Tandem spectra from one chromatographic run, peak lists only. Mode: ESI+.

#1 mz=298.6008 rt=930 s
279.2815 (47), 271.1152 (25), 241.2430 (14), 184.1453 (17), 172.2093 (100)

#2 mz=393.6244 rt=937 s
375.2581 (6), 336.2307 (6), 335.2354 (15), 309.2105 (4), 283.1897 (7), 269.1466 (37), 268.1255 (100), 267.1326 (18), 253.1144 (4), 251.1234 (7), 227.1128 (4), 225.1032 (4), 211.1716 (6), 199.0914 (8)

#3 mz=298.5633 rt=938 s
282.1152 (39), 280.1140 (40), 274.9582 (30), 271.2604 (7), 270.1147 (13), 254.2383 (19), 242.1776 (45), 234.9591 (91), 186.1783 (100), 161.1470 (73), 141.1132 (25), 135.1131 (26), 128.9274 (33)

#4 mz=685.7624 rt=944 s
683.4167 (89), 666.5353 (21), 649.2490 (25), 643.2719 (21), 640.2783 (21), 627.2837 (22), 613.3448 (33), 612.3657 (20), 611.3690 (93), 517.1667 (35), 515.3007 (37), 429.2516 (100), 387.2451 (44), 371.1910 (43)

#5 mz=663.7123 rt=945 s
608.2672 (31), 607.8242 (2), 607.2998 (100), 606.6810 (3), 553.2829 (6), 552.2391 (37), 551.2447 (91), 549.2202 (14), 544.3535 (3), 543.3761 (4), 497.2822 (7), 496.2408 (20), 495.2853 (33), 336.1348 (8)

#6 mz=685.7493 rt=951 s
683.4441 (28), 668.4529 (4), 665.4310 (4), 612.2795 (4), 611.4370 (4), 598.1459 (7), 431.1822 (6), 430.2368 (17), 429.2349 (100), 387.2403 (20), 372.2096 (5), 371.1635 (26), 329.1323 (13), 313.1957 (3)

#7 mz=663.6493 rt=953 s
661.4595 (14), 608.3636 (28), 607.3027 (100), 552.2620 (35), 551.2834 (92), 550.2256 (11), 549.2296 (31), 543.3230 (7), 496.2345 (22), 495.2564 (27), 489.3627 (5), 450.2545 (6), 449.2357 (7), 336.1132 (20)

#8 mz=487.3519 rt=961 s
485.3548 (100), 471.2516 (77), 447.2852 (22), 446.2055 (23), 445.1732 (25), 441.2640 (85), 429.2350 (35), 367.2488 (34), 319.0347 (31), 315.1989 (33), 305.0798 (65), 287.0531 (22), 264.1612 (63), 170.8352 (22)

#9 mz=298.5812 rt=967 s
279.2717 (68), 239.2852 (34), 238.9906 (100), 236.9908 (96), 230.0830 (13), 167.1786 (34), 149.1354 (3), 111.0722 (42)

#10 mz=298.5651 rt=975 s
282.3339 (26), 269.2727 (32), 254.1809 (10), 253.9846 (6), 240.2099 (54), 236.1719 (5), 169.0522 (7), 158.0531 (75), 142.0843 (100), 135.1149 (37), 130.9868 (5)

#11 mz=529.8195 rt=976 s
513.3063 (18), 512.3604 (37), 511.4770 (23), 511.3070 (53), 494.4178 (29), 493.4133 (100), 485.2124 (41), 483.0848 (35), 482.2393 (23), 473.2315 (20), 447.3573 (20), 423.2097 (18), 397.1168 (20), 349.1440 (41)

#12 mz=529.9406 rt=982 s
513.3597 (8), 512.4028 (52), 511.3864 (100), 510.3646 (10), 493.3254 (13), 485.2034 (8), 484.2907 (7), 471.2764 (7), 429.3578 (8), 359.1146 (9), 349.1103 (23), 343.1876 (10), 315.1420 (22), 273.1781 (7)

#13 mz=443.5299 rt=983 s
427.1456 (69), 426.2456 (45), 425.1898 (31), 424.4139 (40), 399.2631 (47), 397.2371 (33), 386.2863 (31), 385.2428 (100), 382.3127 (41), 315.1782 (41), 311.2921 (43), 306.7882 (30), 261.0500 (69), 255.0743 (35)

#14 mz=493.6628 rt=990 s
477.2912 (3), 476.4162 (7), 475.3665 (20), 475.0014 (4), 394.2491 (2), 383.2077 (4), 382.2740 (19), 381.2391 (100), 279.2724 (3), 269.0392 (13), 262.1653 (3), 261.1837 (8), 243.2726 (4), 182.9281 (2)

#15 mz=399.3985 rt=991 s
397.3471 (34), 381.2966 (23), 361.2747 (26), 342.3028 (22), 341.2753 (33), 341.0276 (22), 338.2201 (28), 311.2542 (50), 299.0941 (100), 296.2826 (27), 217.0651 (40), 199.0339 (61), 147.1055 (24), 119.0506 (23)

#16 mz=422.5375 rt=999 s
377.2068 (8), 351.2686 (3), 350.3293 (11), 338.2547 (8), 337.2319 (41), 336.2274 (100), 322.2103 (12), 321.1359 (11), 296.1706 (13), 195.0489 (4), 190.0899 (4), 148.0858 (9), 146.9482 (4), 134.1075 (43)

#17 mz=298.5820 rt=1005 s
270.2398 (19), 256.1158 (48), 247.1617 (16), 237.0851 (8), 137.0533 (84), 133.0516 (22), 113.0164 (8), 105.1442 (100)

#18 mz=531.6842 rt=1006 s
529.4513 (54), 515.3707 (37), 513.3125 (100), 512.3868 (30), 487.2893 (22), 485.2684 (48), 481.3727 (25), 473.3077 (75), 468.9918 (20), 396.7252 (21), 349.1561 (68), 317.1409 (32), 196.9703 (38), 152.9639 (25)

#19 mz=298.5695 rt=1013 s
282.0526 (20), 255.2448 (4), 254.8344 (25), 253.2092 (33), 239.0104 (3), 213.9911 (100)

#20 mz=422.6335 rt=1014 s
377.1942 (3), 351.2642 (5), 350.2623 (11), 338.2436 (6), 337.2602 (25), 336.2263 (100), 323.2539 (3), 322.2279 (11), 321.0742 (2), 296.2325 (3), 148.0779 (10), 135.0938 (2), 134.0685 (9)

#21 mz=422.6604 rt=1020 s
377.0834 (2), 364.3057 (2), 352.3463 (2), 351.2751 (8), 350.2381 (13), 338.2804 (5), 337.2113 (31), 336.2244 (100), 323.2379 (3), 322.2449 (10), 321.0928 (3), 195.0772 (2), 148.1109 (13), 134.1101 (9)

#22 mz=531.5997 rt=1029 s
529.4263 (55), 515.2679 (62), 514.9211 (21), 513.3342 (34), 512.2112 (19), 498.4066 (18), 485.2481 (42), 483.4201 (20), 474.2814 (32), 473.2255 (49), 411.2698 (32), 363.0652 (17), 349.1370 (100), 219.0316 (18)

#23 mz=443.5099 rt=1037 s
441.3264 (30), 427.3029 (34), 424.2294 (22), 399.1472 (100), 398.0554 (27), 397.2169 (43), 385.3932 (30), 385.1855 (46), 368.0335 (23), 363.2634 (27), 357.0328 (32), 345.1511 (23), 283.1237 (28), 261.0379 (76)

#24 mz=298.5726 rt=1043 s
270.3188 (34), 268.2101 (37), 256.2094 (100), 253.1449 (13), 242.1449 (20), 241.0464 (38)

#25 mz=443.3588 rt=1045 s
441.3374 (33), 426.3772 (24), 425.2319 (32), 424.3339 (50), 423.1430 (24), 399.1950 (32), 397.3529 (24), 386.3336 (40), 385.2358 (58), 367.3486 (23), 311.2367 (30), 306.7974 (51), 261.0809 (100), 226.8908 (27)

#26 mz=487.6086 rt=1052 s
471.3325 (91), 469.2307 (73), 450.3737 (30), 443.0312 (35), 440.7427 (29), 430.2844 (34), 429.2559 (77), 426.3372 (39), 420.8664 (34), 367.2588 (59), 305.0967 (86), 264.1016 (100), 203.0452 (33), 193.0192 (31)

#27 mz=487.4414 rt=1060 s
485.3808 (54), 471.1936 (65), 470.2810 (92), 469.2610 (31), 441.0280 (27), 430.3855 (24), 429.3205 (100), 420.8489 (33), 414.1747 (25), 339.2096 (27), 305.2397 (29), 305.0857 (47), 264.0078 (36), 177.0081 (27)

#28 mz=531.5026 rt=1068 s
515.3462 (100), 514.3322 (53), 513.3470 (90), 512.5494 (49), 508.0239 (61), 507.1181 (62), 487.3508 (67), 487.1333 (66), 486.1289 (51), 473.0616 (48), 451.5182 (48), 421.0069 (63), 411.2285 (68), 349.0711 (66)

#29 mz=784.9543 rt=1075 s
782.1932 (71), 781.4943 (100), 775.4637 (69), 771.8352 (65), 761.2822 (57), 748.4626 (65), 736.0834 (57), 734.3331 (63), 727.4006 (57), 703.5226 (66), 701.4487 (73), 502.3963 (79), 474.1468 (69), 322.2741 (69)

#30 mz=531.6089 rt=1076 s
515.1208 (78), 513.4314 (62), 513.2571 (95), 512.6229 (83), 509.3058 (65), 491.2806 (90), 486.1874 (88), 473.2329 (72), 450.3028 (68), 432.3644 (55), 411.3519 (74), 365.2046 (87), 349.1053 (100), 297.1942 (57)

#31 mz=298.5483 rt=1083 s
280.1677 (48), 274.7093 (30), 263.0781 (100), 250.8505 (61), 245.1156 (26), 240.9863 (35), 200.0221 (34), 199.1489 (26), 198.9996 (32), 183.1468 (46), 178.1156 (38), 172.0218 (24), 141.9044 (83), 119.1154 (38)

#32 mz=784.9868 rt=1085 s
766.2145 (59), 765.6918 (66), 763.6830 (58), 761.0612 (61), 759.3994 (73), 736.4976 (76), 685.2133 (50), 676.7719 (51), 643.6789 (44), 617.1942 (51), 603.5842 (47), 599.3846 (100), 528.1407 (45), 328.9595 (44)

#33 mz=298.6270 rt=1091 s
281.1671 (51), 279.2448 (27), 279.0797 (52), 276.7409 (100), 271.0536 (31), 255.1466 (37), 253.2014 (33), 251.1155 (39), 244.9906 (58), 237.8967 (71), 141.0822 (27), 138.9905 (37), 124.0844 (37), 111.0995 (31)

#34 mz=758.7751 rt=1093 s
739.5797 (38), 738.5366 (32), 734.1169 (26), 717.4173 (31), 716.2946 (35), 711.4109 (26), 678.3158 (36), 507.1481 (32), 502.9319 (100), 430.0350 (27), 428.9209 (45), 414.9200 (50), 323.9453 (36), 268.9817 (45)

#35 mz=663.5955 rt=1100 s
644.8727 (5), 608.2944 (12), 607.2820 (55), 583.3489 (5), 552.2659 (12), 551.2763 (39), 549.2181 (25), 544.3397 (23), 543.3271 (100), 495.3157 (7), 495.1249 (8), 337.1320 (8), 336.2049 (5), 336.0616 (15)

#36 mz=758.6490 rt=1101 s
750.0844 (65), 741.3244 (80), 740.2616 (67), 738.5995 (100), 733.1899 (66), 712.7889 (71), 712.2410 (83), 711.4287 (100), 699.2557 (65), 674.5465 (77), 672.2404 (65), 653.6123 (56), 502.8888 (90), 466.3977 (60)

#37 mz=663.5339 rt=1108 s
647.3994 (6), 616.9984 (4), 608.3119 (13), 607.3230 (23), 552.3072 (9), 551.3972 (6), 551.2052 (32), 550.2762 (8), 549.2603 (19), 545.3619 (4), 544.4126 (26), 543.3569 (100), 495.1380 (10), 336.1132 (11)

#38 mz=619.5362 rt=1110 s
610.2253 (3), 602.3647 (4), 601.8689 (4), 582.6782 (3), 574.5222 (5), 574.2723 (3), 572.6290 (3), 564.3568 (3), 539.3333 (11), 521.5214 (3), 519.1389 (3), 500.3024 (28), 499.3036 (100), 455.3405 (3)

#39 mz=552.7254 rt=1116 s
523.4745 (12), 522.9662 (12), 494.5528 (13), 493.9323 (14), 493.5677 (18), 493.1691 (23), 492.5568 (11), 492.1108 (25), 491.7774 (12), 491.0910 (18), 473.2268 (21), 455.2288 (11), 362.9851 (12), 361.8392 (100)

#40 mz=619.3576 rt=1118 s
602.6118 (5), 601.6078 (4), 600.3918 (4), 596.8951 (5), 578.5222 (4), 574.6305 (9), 572.5385 (4), 539.2126 (11), 527.4906 (5), 521.6176 (6), 501.2632 (4), 500.2697 (11), 499.2855 (100), 494.6744 (4)

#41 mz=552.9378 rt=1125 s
534.3176 (16), 523.5238 (33), 522.7925 (24), 494.9780 (18), 493.7461 (17), 493.3236 (28), 492.5287 (21), 491.5838 (18), 491.1999 (16), 490.5972 (16), 473.2214 (14), 455.1988 (22), 362.8875 (18), 361.8669 (100)

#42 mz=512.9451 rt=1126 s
511.2467 (100), 506.2866 (48), 505.4182 (47), 494.9046 (37), 493.9319 (37), 493.2927 (35), 492.4292 (49), 491.8056 (47), 489.6674 (47), 486.2618 (35), 455.1938 (54), 453.0759 (50), 434.1649 (47), 413.2409 (36)

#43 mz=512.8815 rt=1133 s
511.2394 (100), 506.5967 (63), 503.4811 (90), 495.9138 (48), 494.1747 (58), 493.7549 (60), 493.5224 (50), 491.8373 (52), 491.2588 (68), 490.5595 (52), 485.3213 (56), 483.7654 (54), 481.5869 (54), 453.2136 (52)

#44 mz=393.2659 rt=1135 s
377.1718 (20), 376.1781 (36), 375.1636 (26), 374.1746 (15), 369.8253 (16), 335.2596 (17), 334.0862 (16), 291.1274 (16), 281.1565 (24), 269.0835 (21), 268.0965 (100), 267.1804 (29), 249.1066 (26), 241.0844 (16)

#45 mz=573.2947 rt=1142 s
535.0170 (24), 534.4589 (33), 533.4258 (27), 532.9702 (24), 532.3467 (27), 531.7316 (17), 527.7297 (41), 526.7203 (21), 525.6951 (18), 514.6868 (14), 514.1044 (16), 513.6724 (100), 512.6908 (57), 455.2998 (14)

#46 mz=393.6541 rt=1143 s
374.2433 (31), 358.3367 (39), 336.1743 (38), 335.3760 (74), 324.0641 (30), 323.2641 (24), 311.1680 (25), 271.1375 (25), 270.1464 (29), 269.2043 (59), 268.0986 (100), 251.1633 (32), 235.0091 (32), 173.0843 (28)

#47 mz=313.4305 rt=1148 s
296.3028 (45), 295.1557 (67), 257.1967 (59), 257.0619 (74), 239.1781 (43), 227.2392 (100), 225.1781 (53), 203.0533 (39), 191.9904 (50), 180.9852 (32), 145.0840 (25), 131.1732 (36), 111.0843 (27), 109.0692 (38)

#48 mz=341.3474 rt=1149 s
332.9911 (22), 322.3611 (42), 307.7094 (27), 295.0106 (25), 285.2133 (100), 277.0219 (30), 266.2407 (35), 265.2092 (18), 213.2428 (42), 192.0532 (21), 181.2093 (16), 140.0217 (25), 123.0845 (22), 110.9066 (21)

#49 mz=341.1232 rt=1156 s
323.0229 (50), 317.7417 (29), 312.8031 (27), 285.0221 (35), 281.1782 (33), 266.2094 (35), 265.2300 (100), 249.0218 (35), 248.2404 (21), 231.2405 (34), 206.9907 (21), 149.1466 (22), 137.1782 (38), 125.0531 (28)

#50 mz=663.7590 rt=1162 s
648.4280 (4), 644.8577 (7), 608.2203 (35), 607.5536 (6), 607.4036 (37), 607.1808 (100), 552.2854 (47), 551.3387 (36), 551.1443 (32), 543.2720 (4), 496.1848 (23), 495.2821 (37), 469.1155 (6), 336.1469 (5)

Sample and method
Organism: Fungi
Mass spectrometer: amaZon X
Preparation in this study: Crude extracts of fungal strains in pure culture analysed by UPLC-ESI-MS/MS on an amaZon X ion trap.
Study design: Crude extracts of many fungal strains isolated from plant root endosphere were profiled by UPLC-ESI-MS/MS for chemotaxonomy. Each run is a different strain in pure culture.
Method: UPLC-ESI-MS/MS, amaZon X
Material: crude extract of pure fungal culture
Setting: root endosphere isolate
Project: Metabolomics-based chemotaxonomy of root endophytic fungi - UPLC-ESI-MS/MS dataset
